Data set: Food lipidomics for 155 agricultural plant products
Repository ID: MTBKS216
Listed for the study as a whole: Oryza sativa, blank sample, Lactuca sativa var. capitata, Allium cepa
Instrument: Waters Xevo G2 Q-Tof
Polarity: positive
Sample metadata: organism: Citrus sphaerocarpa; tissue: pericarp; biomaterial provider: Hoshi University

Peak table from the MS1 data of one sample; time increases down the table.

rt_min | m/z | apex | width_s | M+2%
5.90 | 855.7010 | 6.6e2 | 3 | -
5.90 | 1008.7000 | 4.2e2 | 4 | -
5.90 | 878.6685 | 3.7e2 | 5 | -
5.90 | 682.6062 | 3.4e2 | 2 | -
5.90 | 868.6961 | 3.4e2 | 3 | -
5.90 | 1007.7194 | 9.8e2 | 3 | -
5.90 | 111.0919 | 6.2e2 | 4 | -
5.90 | 1044.7931 | 4.5e2 | 1 | -
5.90 | 1008.7433 | 4.5e2 | 2 | -
5.90 | 760.2138 | 3.0e2 | 5 | -
5.91 | 758.5710 | 1.1e3 | 13 | -
5.91 | 1014.7527 | 1.0e3 | 4 | -
5.91 | 521.3013 | 7.1e2 | 3 | -
5.91 | 688.4768 | 4.9e2 | 4 | -
5.91 | 814.6534 | 4.7e2 | 3 | -
5.91 | 690.5102 | 1.3e3 | 25 | -
5.91 | 818.7109 | 5.4e2 | 2 | -
5.91 | 971.8065 | 4.9e2 | 7 | -
5.91 | 708.5819 | 4.4e2 | 4 | -
5.91 | 1013.8403 | 4.0e2 | 3 | -
5.91 | 960.6076 | 3.4e2 | 3 | -
5.92 | 811.6212 | 8.1e2 | 7 | -
5.92 | 802.6225 | 7.7e2 | 3 | -
5.92 | 707.5886 | 7.1e2 | 3 | -
5.92 | 725.6246 | 4.7e2 | 3 | -
5.92 | 782.5691 | 4.6e2 | 12 | -
5.92 | 125.1086 | 4.3e2 | 4 | -
5.92 | 716.5262 | 3.6e2 | 7 | -
5.92 | 688.6239 | 3.3e2 | 3 | -
5.93 | 1015.7725 | 6.1e2 | 5 | -
5.93 | 854.7084 | 5.3e2 | 6 | -
5.93 | 183.1496 | 4.9e2 | 5 | -
5.93 | 151.1243 | 4.3e2 | 4 | -
5.93 | 688.5035 | 3.7e2 | 10 | -
5.94 | 908.7308 | 4.5e2 | 4 | -
5.94 | 884.7581 | 3.3e2 | 8 | -
5.94 | 872.6451 | 3.2e2 | 3 | -
5.95 | 870.7226 | 7.4e2 | 6 | -
5.95 | 839.6741 | 6.1e2 | 7 | -
5.95 | 1005.7743 | 5.3e2 | 7 | -
5.95 | 928.7496 | 4.5e2 | 5 | -
5.96 | 799.6431 | 1.4e3 | 6 | -
5.96 | 784.6471 | 9.6e2 | 5 | -
5.96 | 398.3758 | 8.6e2 | 3 | -
5.96 | 898.7163 | 6.6e2 | 4 | -
5.96 | 868.6747 | 5.8e2 | 5 | -
5.96 | 395.4232 | 3.9e2 | 4 | -
5.96 | 900.6682 | 3.8e2 | 3 | -
5.97 | 898.7557 | 8.3e2 | 5 | -
5.97 | 707.6016 | 7.6e2 | 6 | -
5.97 | 926.7612 | 5.6e2 | 7 | -
5.97 | 877.6264 | 4.5e2 | 6 | -
5.97 | 691.5103 | 4.5e2 | 10 | -
5.97 | 913.7430 | 4.4e2 | 3 | -
5.97 | 407.2899 | 4.4e2 | 4 | -
5.97 | 945.5715 | 3.6e2 | 4 | -
5.98 | 688.4724 | 7.5e2 | 3 | -
5.98 | 425.2858 | 6.6e2 | 7 | -
5.98 | 756.5466 | 5.9e2 | 9 | -
5.99 | 840.6553 | 1.4e3 | 4 | -
5.99 | 600.5714 | 1.0e3 | 6 | -
5.99 | 1012.8329 | 7.6e2 | 4 | -
5.99 | 169.1325 | 6.1e2 | 6 | -
5.99 | 954.7947 | 6.0e2 | 5 | -
5.99 | 970.8270 | 5.5e2 | 4 | -
5.99 | 884.7064 | 4.2e2 | 6 | -
5.99 | 981.7837 | 3.6e2 | 3 | -
5.99 | 786.6224 | 3.0e2 | 8 | -
6.00 | 913.7227 | 1.4e3 | 5 | 14
6.00 | 970.8037 | 9.9e2 | 5 | -
6.00 | 171.1516 | 4.8e2 | 6 | -
6.00 | 742.6594 | 4.2e2 | 3 | -
6.00 | 780.5663 | 4.0e2 | 5 | -
6.00 | 760.5737 | 3.4e2 | 5 | -
6.01 | 841.6457 | 8.8e2 | 6 | -
6.01 | 147.9343 | 7.0e2 | 7 | -
6.01 | 868.6828 | 6.0e2 | 4 | -
6.01 | 188.9604 | 5.8e2 | 10 | -
6.01 | 724.6164 | 5.4e2 | 3 | -
6.01 | 887.7164 | 5.0e2 | 3 | -
6.01 | 870.6779 | 4.5e2 | 6 | -
6.01 | 129.1012 | 3.4e2 | 5 | -
6.01 | 1028.7759 | 3.3e2 | 7 | -
6.02 | 935.7730 | 8.2e2 | 5 | -
6.02 | 169.1358 | 6.1e2 | 8 | -
6.02 | 384.3710 | 4.2e2 | 4 | -
6.03 | 823.6563 | 1.4e3 | 4 | -
6.03 | 914.7289 | 5.9e2 | 4 | -
6.03 | 765.6243 | 5.3e2 | 3 | -
6.03 | 383.3792 | 4.9e2 | 5 | -
6.03 | 678.6100 | 4.4e2 | 5 | -
6.03 | 898.7272 | 3.8e2 | 4 | -
6.03 | 714.5264 | 3.6e2 | 5 | -
6.03 | 409.3827 | 3.5e2 | 7 | -
6.03 | 785.6934 | 3.4e2 | 8 | -
6.04 | 698.2560 | 8.4e2 | 4 | -
6.04 | 707.5951 | 8.3e2 | 6 | -
6.04 | 835.6433 | 6.1e2 | 6 | -
6.04 | 786.6003 | 3.9e2 | 5 | -
6.04 | 749.6292 | 3.7e2 | 11 | -
